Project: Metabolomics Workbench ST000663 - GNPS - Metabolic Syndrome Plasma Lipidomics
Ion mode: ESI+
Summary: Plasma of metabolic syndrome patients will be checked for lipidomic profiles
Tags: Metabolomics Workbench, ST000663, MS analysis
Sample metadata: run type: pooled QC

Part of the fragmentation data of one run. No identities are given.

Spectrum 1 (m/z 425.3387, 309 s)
Strong (> 30 %): 425.3370. Medium (5–30 %): 172.9782. Weak (≤ 5 %): 88.1147,190.9924,215.0279,304.9486,322.9653,338.0983,365.0060,365.0200.

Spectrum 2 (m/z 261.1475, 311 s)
Strong (> 30 %): 98.9761,99.9791. Medium (5–30 %): 140.0034,141.0056,158.9970,159.0326,159.9977,178.0454,201.0272,201.0564.

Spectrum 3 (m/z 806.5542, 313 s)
Strong (> 30 %): 661.4657,806.5500. Medium (5–30 %): 184.0729. Weak (≤ 5 %): 550.3444,660.4564,689.4609,690.4645,693.4623,706.4618,760.5404.

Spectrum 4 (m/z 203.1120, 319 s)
Strong (> 30 %): 82.9986,101.0084,143.0164,143.0528,161.0635,203.1112. Medium (5–30 %): 101.9511,119.0173,123.0762,162.0138.

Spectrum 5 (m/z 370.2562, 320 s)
Strong (> 30 %): 370.2585. Medium (5–30 %): 57.0742,88.1123,136.9353,162.9454,180.9558,264.2641,267.9875,335.2128,361.2498.

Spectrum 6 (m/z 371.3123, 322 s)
Strong (> 30 %): 59.0626,129.0555,268.2623,268.9778. Medium (5–30 %): 101.0592,111.0467,166.9511,184.9635,335.2242,354.2087.

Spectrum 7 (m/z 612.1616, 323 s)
Strong (> 30 %): 223.0624,281.0524,297.0833,355.0687,612.1642. Medium (5–30 %): 207.0313,267.0013,299.0589,373.0799,595.1348.

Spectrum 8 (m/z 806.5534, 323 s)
Strong (> 30 %): 661.4658,806.5512. Medium (5–30 %): 184.0730. Weak (≤ 5 %): 537.3402,606.4056,621.4336,650.4339,660.4600,693.4594,706.4653.

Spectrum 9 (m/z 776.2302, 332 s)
Strong (> 30 %): 355.0698,371.1017,776.2333. Medium (5–30 %): 281.0507,297.0829,341.0176,429.0892,445.1197,503.1075,741.1969.

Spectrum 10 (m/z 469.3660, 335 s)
Strong (> 30 %): 469.3611. Weak (≤ 5 %): 283.1601,304.9005,325.0270.

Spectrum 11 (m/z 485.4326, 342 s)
Strong (> 30 %): 172.9765,216.9685,233.0016,277.0379,365.0059,485.4258,485.4361. Medium (5–30 %): 59.0616,59.0699,304.9560.

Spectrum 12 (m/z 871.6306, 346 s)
Strong (> 30 %): 88.1134,871.6385. Medium (5–30 %): 184.0668,809.3425,827.4877.

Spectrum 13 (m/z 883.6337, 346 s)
Strong (> 30 %): 883.6274. Medium (5–30 %): 100.1133,818.8397,823.5134. Weak (≤ 5 %): 184.0822,553.3862,725.5579,823.4962,839.5414.

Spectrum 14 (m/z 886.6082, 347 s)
Strong (> 30 %): 794.5649,826.5188,842.5508. Medium (5–30 %): 100.1221,103.0833,103.0896,826.5391.

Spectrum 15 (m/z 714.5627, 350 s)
Strong (> 30 %): 184.0735,666.4816,703.5747,714.5565. Medium (5–30 %): 502.4857,520.5193,542.4854,573.4932. Weak (≤ 5 %): 280.2717,685.0347.

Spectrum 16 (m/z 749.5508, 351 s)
Strong (> 30 %): 184.0715,478.3318,500.3051,502.3186,573.4893,610.4255,704.5798,728.8677,729.2019. Medium (5–30 %): 520.4997.

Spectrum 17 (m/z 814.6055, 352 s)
Strong (> 30 %): 756.5494. Medium (5–30 %): 184.0732,814.6019.

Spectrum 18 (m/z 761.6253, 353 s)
Strong (> 30 %): 703.5737. Medium (5–30 %): 184.0737.

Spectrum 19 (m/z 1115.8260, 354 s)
Strong (> 30 %): 725.5583,1115.8314. Medium (5–30 %): 542.4850,666.4821,804.5648,1084.8210,1084.8344. Weak (≤ 5 %): 722.5591,779.5338,805.5473.

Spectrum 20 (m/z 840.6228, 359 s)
Strong (> 30 %): 782.5672. Medium (5–30 %): 184.0727,840.6204.

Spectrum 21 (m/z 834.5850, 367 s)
Strong (> 30 %): 834.5840. Medium (5–30 %): 184.0730,565.3719,649.4650,678.4673,689.4965. Weak (≤ 5 %): 222.0890,341.1226,578.3817,634.4431.

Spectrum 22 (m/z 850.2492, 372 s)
Strong (> 30 %): 355.0708,371.1013,850.2493. Medium (5–30 %): 281.0513,341.0178,429.0885,445.1204,503.1071,815.2121. Weak (≤ 5 %): 297.0823.

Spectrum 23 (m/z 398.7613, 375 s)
Strong (> 30 %): 319.1966,398.7666. Medium (5–30 %): 163.0177,295.1984,337.2067. Weak (≤ 5 %): 124.9997,162.9486,166.0679,181.0272,313.2044.

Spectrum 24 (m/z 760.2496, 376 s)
Strong (> 30 %): 184.0739. Medium (5–30 %): 185.0765. Weak (≤ 5 %): 86.0977,125.0001,757.1281.

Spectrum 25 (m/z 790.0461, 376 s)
Strong (> 30 %): 790.0421. Medium (5–30 %): 184.0719,478.3274,526.3286,575.5012,661.4247,721.4695,760.5809. Weak (≤ 5 %): 502.3310,526.2524.

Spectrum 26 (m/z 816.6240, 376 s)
Strong (> 30 %): 758.5676. Medium (5–30 %): 184.0737,816.6171.

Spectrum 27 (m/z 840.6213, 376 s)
Strong (> 30 %): 782.5674. Medium (5–30 %): 184.0729,669.4265,840.6306. Weak (≤ 5 %): 502.3334,575.4874,639.9024,657.4218,780.5228,780.5609.

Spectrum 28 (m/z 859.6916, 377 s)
Strong (> 30 %): 758.5669. Medium (5–30 %): 184.0713,815.5259. Weak (≤ 5 %): 535.2840,603.2708,634.4384,780.5367,815.4943.

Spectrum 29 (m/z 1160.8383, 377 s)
Strong (> 30 %): 758.5721,780.5481,781.5558,782.5601,1160.8373. Medium (5–30 %): 184.0718,759.5756,783.5861,804.5467,805.5613.

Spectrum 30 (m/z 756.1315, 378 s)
Strong (> 30 %): 184.0745. Medium (5–30 %): 125.0033.

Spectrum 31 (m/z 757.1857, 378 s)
Strong (> 30 %): 184.0734.

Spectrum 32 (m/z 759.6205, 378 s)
Strong (> 30 %): 184.0737,185.0766. Medium (5–30 %): 125.0002,757.1339. Weak (≤ 5 %): 86.0977,497.3453.

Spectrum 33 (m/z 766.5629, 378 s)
Strong (> 30 %): 184.0741,758.5723. Medium (5–30 %): 577.5164,581.5542,625.5076,625.5297. Weak (≤ 5 %): 580.5513,757.5903.

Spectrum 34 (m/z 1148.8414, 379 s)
Strong (> 30 %): 758.5685,780.5515,1148.8422. Medium (5–30 %): 184.0741,759.5729,781.5571. Weak (≤ 5 %): 721.4810.

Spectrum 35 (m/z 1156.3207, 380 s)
Strong (> 30 %): 1156.3282. Medium (5–30 %): 758.5679,759.5709,760.5751,761.5797. Weak (≤ 5 %): 184.0727,762.5874,777.5488,1028.2012,1152.6501.

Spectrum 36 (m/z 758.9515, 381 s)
Strong (> 30 %): 184.0741. Medium (5–30 %): 125.0007,756.1355. Weak (≤ 5 %): 86.0984,184.9628,496.3401.

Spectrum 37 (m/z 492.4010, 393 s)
Strong (> 30 %): 102.1279,363.1691,419.2321,475.2960,492.3982. Medium (5–30 %): 251.0459,307.1131,320.1999,411.1004,419.2456.

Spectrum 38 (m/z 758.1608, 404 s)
Strong (> 30 %): 184.0734. Weak (≤ 5 %): 125.0008,552.5121,733.6207,739.6171.

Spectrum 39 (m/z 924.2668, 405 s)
Strong (> 30 %): 355.0715,371.1024,924.2703. Medium (5–30 %): 281.0519,341.0190,429.0895,445.1214,889.2319. Weak (≤ 5 %): 503.1095,519.1401.

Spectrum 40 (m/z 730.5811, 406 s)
Strong (> 30 %): 589.5185. Medium (5–30 %): 184.0725. Weak (≤ 5 %): 712.5928.

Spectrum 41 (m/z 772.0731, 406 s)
Strong (> 30 %): 184.0726,760.5840,761.5870. Medium (5–30 %): 185.0749,504.3403,599.4980,600.4926,724.4972,769.1050,772.0720.

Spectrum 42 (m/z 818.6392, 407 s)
Strong (> 30 %): 760.5818. Medium (5–30 %): 184.0730.

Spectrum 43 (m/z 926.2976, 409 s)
Strong (> 30 %): 355.0690,356.0709,357.0670,371.1010,372.1020,373.0994,429.0882,431.0858,447.1176,891.2290.

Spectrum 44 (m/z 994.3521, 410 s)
Strong (> 30 %): 994.3531. Medium (5–30 %): 88.1118,586.4378,770.6099,808.5715,809.5571,810.6010,821.1027,941.9901. Weak (≤ 5 %): 959.2739.

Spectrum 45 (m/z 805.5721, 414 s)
Strong (> 30 %): 805.5699. Medium (5–30 %): 502.3291,506.3579,603.5352. Weak (≤ 5 %): 504.3066,663.4393,765.4735,786.6056,788.5936,802.9639.

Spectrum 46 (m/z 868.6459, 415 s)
Strong (> 30 %): 810.5958. Medium (5–30 %): 184.0731. Weak (≤ 5 %): 683.4311,685.4535,808.5694.

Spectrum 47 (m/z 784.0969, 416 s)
Strong (> 30 %): 184.0737. Medium (5–30 %): 780.5523. Weak (≤ 5 %): 124.9986,146.9793,185.0722,749.5042,758.5806,781.0646.

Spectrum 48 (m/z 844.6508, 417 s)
Strong (> 30 %): 786.5996. Medium (5–30 %): 184.0734,844.6499.

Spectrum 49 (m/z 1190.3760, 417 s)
Strong (> 30 %): 786.5989,808.5798,1190.3802. Medium (5–30 %): 184.0717,787.6097. Weak (≤ 5 %): 625.5213,774.6078,787.5803,788.5956,809.5842.

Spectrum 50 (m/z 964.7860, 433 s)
Strong (> 30 %): 574.5129,964.7915. Medium (5–30 %): 413.2626. Weak (≤ 5 %): 934.5566.

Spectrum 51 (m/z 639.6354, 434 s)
Strong (> 30 %): 88.1132,639.6376. Medium (5–30 %): 264.2657,534.5308,622.3387. Weak (≤ 5 %): 283.2656,516.5076,534.4961,552.5169,622.3026.

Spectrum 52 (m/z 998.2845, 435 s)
Strong (> 30 %): 355.0706,371.1015,998.2849. Medium (5–30 %): 281.0511,341.0183,429.0891,445.1196,503.1073,963.2482. Weak (≤ 5 %): 519.1381.

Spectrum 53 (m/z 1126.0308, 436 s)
Strong (> 30 %): 574.5171,1126.0381. Medium (5–30 %): 736.5346,795.6175,810.5840,818.6062. Weak (≤ 5 %): 743.5240,794.6149,897.5692,1095.6691.

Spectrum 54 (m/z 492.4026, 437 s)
Strong (> 30 %): 102.1285,363.1714,419.2282,475.2922. Medium (5–30 %): 60.0825,251.0474,307.1167,475.3091,492.4067. Weak (≤ 5 %): 100.1134.

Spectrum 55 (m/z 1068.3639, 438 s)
Strong (> 30 %): 1068.3623. Medium (5–30 %): 88.1131,810.5942,811.5881,811.6312. Weak (≤ 5 %): 788.6211,810.6284,1033.2805.

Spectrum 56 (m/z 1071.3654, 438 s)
Strong (> 30 %): 88.1134,1071.3663. Weak (≤ 5 %): 89.1185,90.9747.

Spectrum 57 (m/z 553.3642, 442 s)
Strong (> 30 %): 553.3589. Medium (5–30 %): 313.1751.

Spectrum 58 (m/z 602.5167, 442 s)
Strong (> 30 %): 88.1134. Medium (5–30 %): 369.3568. Weak (≤ 5 %): 88.0749.

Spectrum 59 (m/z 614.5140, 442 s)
Strong (> 30 %): 100.1119,579.3770,614.5217. Medium (5–30 %): 281.0113,281.0261,295.0298,297.0016,299.0152,313.0415,597.4480.

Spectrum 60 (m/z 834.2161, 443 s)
Strong (> 30 %): 355.0699,371.1024,650.5872,774.5753,834.2186. Medium (5–30 %): 266.9973,281.0531,341.0191,445.1170,788.6152.
